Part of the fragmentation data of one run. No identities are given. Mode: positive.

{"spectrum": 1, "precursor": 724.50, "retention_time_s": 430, "mz_array": [206.982, 240.860, 322.718, 494.582, 515.213, 703.199, 703.877, 704.014, 704.582, 706.354, 707.123, 707.328, 707.351, 708.319, 710.267, 710.367, 711.289, 712.349, 715.397, 715.865, 716.232, 716.806, 717.372, 717.861, 719.709, 721.362, 722.644], "intensity_array": [39, 13, 15, 14, 14, 16, 22, 22, 22, 100, 33, 61, 55, 17, 67, 22, 50, 59, 42, 22, 17, 42, 53, 22, 11, 56, 22]}

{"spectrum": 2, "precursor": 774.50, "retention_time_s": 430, "mz_array": [112.894, 281.045, 626.494, 751.359, 754.362, 757.359, 758.094, 758.219, 758.405, 759.066, 759.221, 759.415, 759.609, 760.215, 760.428, 761.215, 762.244, 762.321, 763.199, 764.835, 765.015, 765.152, 765.327, 766.397, 767.321, 767.873, 769.682, 772.262], "intensity_array": [22, 23, 28, 23, 30, 31, 19, 98, 94, 15, 100, 81, 11, 79, 19, 62, 19, 23, 15, 35, 27, 23, 40, 31, 15, 23, 12, 23]}

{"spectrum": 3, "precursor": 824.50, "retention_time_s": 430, "mz_array": [112.892, 318.710, 355.066, 540.568, 578.579, 594.537, 612.498, 690.442, 725.563, 728.426, 788.361, 801.253, 802.884, 803.371, 803.874, 804.313, 804.383, 804.490, 806.419, 808.428, 808.781, 813.179, 814.361, 814.990, 818.433, 818.792, 819.326, 822.338], "intensity_array": [20, 13, 17, 14, 14, 18, 22, 18, 16, 30, 21, 17, 76, 100, 28, 13, 38, 25, 13, 13, 13, 13, 47, 17, 13, 17, 17, 13]}

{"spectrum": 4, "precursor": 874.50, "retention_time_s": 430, "mz_array": [588.513, 702.432, 760.362, 851.703, 852.043, 852.372, 853.417, 858.435, 858.926, 859.018, 859.404, 861.230, 863.498, 863.996, 864.354, 864.666, 864.884, 865.382, 865.770, 866.037, 868.335, 868.430, 870.470, 870.972, 871.485, 871.958, 872.301, 872.468], "intensity_array": [43, 40, 33, 35, 29, 79, 26, 41, 79, 35, 58, 35, 58, 23, 44, 26, 29, 61, 35, 29, 35, 35, 100, 38, 24, 53, 23, 23]}

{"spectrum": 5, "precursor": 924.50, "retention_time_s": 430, "mz_array": [250.929, 314.095, 672.647, 790.428, 903.125, 905.481, 905.643, 906.189, 906.482, 906.889, 907.482, 908.263, 908.486, 909.383, 913.382, 915.338, 922.001, 922.449], "intensity_array": [3, 2, 3, 3, 4, 100, 5, 4, 35, 4, 24, 7, 4, 4, 4, 4, 4, 5]}

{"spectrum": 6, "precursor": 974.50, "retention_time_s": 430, "mz_array": [112.898, 251.923, 776.558, 819.391, 894.265, 957.172, 957.415, 957.489, 957.920, 958.405, 958.926, 960.294, 961.838, 962.198, 962.528, 962.890, 965.356, 965.470, 967.349, 967.415, 967.814, 968.451, 968.478, 969.517, 970.448, 971.900, 972.944], "intensity_array": [18, 16, 17, 18, 28, 19, 41, 24, 100, 69, 38, 19, 22, 19, 43, 33, 36, 14, 14, 24, 14, 48, 33, 14, 48, 36, 14]}

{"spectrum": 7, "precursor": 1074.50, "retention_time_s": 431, "mz_array": [892.251, 905.478, 938.356, 960.347, 987.211, 1030.938, 1033.497, 1049.887, 1050.457, 1050.537, 1054.303, 1054.527, 1055.482, 1056.535, 1057.894, 1058.296, 1058.479, 1058.718, 1062.352, 1062.906, 1063.514, 1064.288, 1064.816, 1066.978, 1069.332, 1069.531, 1070.561, 1072.683], "intensity_array": [20, 20, 20, 26, 21, 21, 21, 21, 21, 38, 21, 32, 100, 75, 32, 22, 32, 22, 22, 35, 38, 22, 16, 22, 22, 16, 22, 16]}

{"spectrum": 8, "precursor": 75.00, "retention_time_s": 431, "mz_array": [51.021, 52.024, 53.002, 53.037, 55.055, 56.051, 58.037, 59.051, 60.046, 60.081, 61.037, 65.036, 69.043, 70.047, 70.068, 72.080], "intensity_array": [5, 4, 12, 10, 5, 4, 11, 100, 8, 5, 11, 3, 22, 3, 2, 4]}

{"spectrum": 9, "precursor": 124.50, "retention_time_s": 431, "mz_array": [55.053, 58.065, 59.048, 59.072, 61.034, 65.040, 66.046, 68.049, 69.070, 70.064, 72.080, 73.063, 77.038, 79.056, 81.070, 84.044, 84.080, 91.055, 93.058, 97.074, 100.072, 114.091, 115.056, 116.071, 117.070, 118.085, 121.030, 122.097], "intensity_array": [6, 74, 34, 20, 5, 9, 6, 5, 10, 20, 15, 17, 5, 7, 8, 11, 7, 8, 6, 5, 5, 7, 8, 5, 10, 100, 13, 10]}

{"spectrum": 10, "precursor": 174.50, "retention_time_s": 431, "mz_array": [55.053, 70.064, 91.054, 93.068, 105.070, 107.050, 113.055, 115.057, 116.066, 117.064, 118.066, 120.083, 128.068, 133.065, 135.045, 135.095, 138.066, 144.078, 146.062, 149.022, 155.157, 157.095, 158.095, 162.115, 163.041, 163.118, 170.093, 171.140], "intensity_array": [18, 17, 37, 18, 24, 18, 17, 16, 20, 20, 22, 17, 64, 23, 46, 18, 100, 16, 31, 71, 18, 18, 18, 66, 27, 18, 28, 23]}

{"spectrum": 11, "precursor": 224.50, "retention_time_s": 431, "mz_array": [59.062, 60.081, 85.029, 91.055, 115.055, 117.067, 118.065, 130.065, 142.065, 143.072, 144.082, 145.100, 146.061, 147.065, 149.023, 156.082, 159.079, 165.057, 170.060, 177.056, 187.099, 188.071, 189.074, 203.056, 205.159, 206.158, 217.107, 220.180], "intensity_array": [7, 8, 23, 6, 9, 10, 42, 10, 11, 12, 27, 7, 68, 9, 16, 5, 9, 5, 19, 5, 10, 100, 17, 4, 17, 5, 6, 4]}

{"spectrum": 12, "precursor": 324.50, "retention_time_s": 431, "mz_array": [89.058, 112.894, 133.086, 146.059, 177.113, 188.069, 189.076, 197.928, 199.167, 239.145, 246.123, 247.139, 248.146, 265.161, 279.153, 283.174, 285.173, 297.154, 301.140, 302.164, 304.198, 305.154, 308.246, 312.141, 317.115, 318.113, 319.122, 321.138], "intensity_array": [48, 35, 77, 25, 40, 92, 33, 30, 27, 20, 53, 100, 23, 32, 27, 29, 19, 25, 53, 32, 22, 63, 30, 32, 24, 19, 30, 37]}

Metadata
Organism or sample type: Homo sapiens
Instrument: TripleTOF 5600+
Study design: Serum metabolomics of patients with non-alcoholic steatohepatitis (NASH) and patients with hepatocellular carcinoma arising on a NASH background (NASH-HCC). The study looks for metabolites and pathways that separate the two groups.
Clinical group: NASH without carcinoma
Material: serum
Method: SWATH positive mode
Dataset: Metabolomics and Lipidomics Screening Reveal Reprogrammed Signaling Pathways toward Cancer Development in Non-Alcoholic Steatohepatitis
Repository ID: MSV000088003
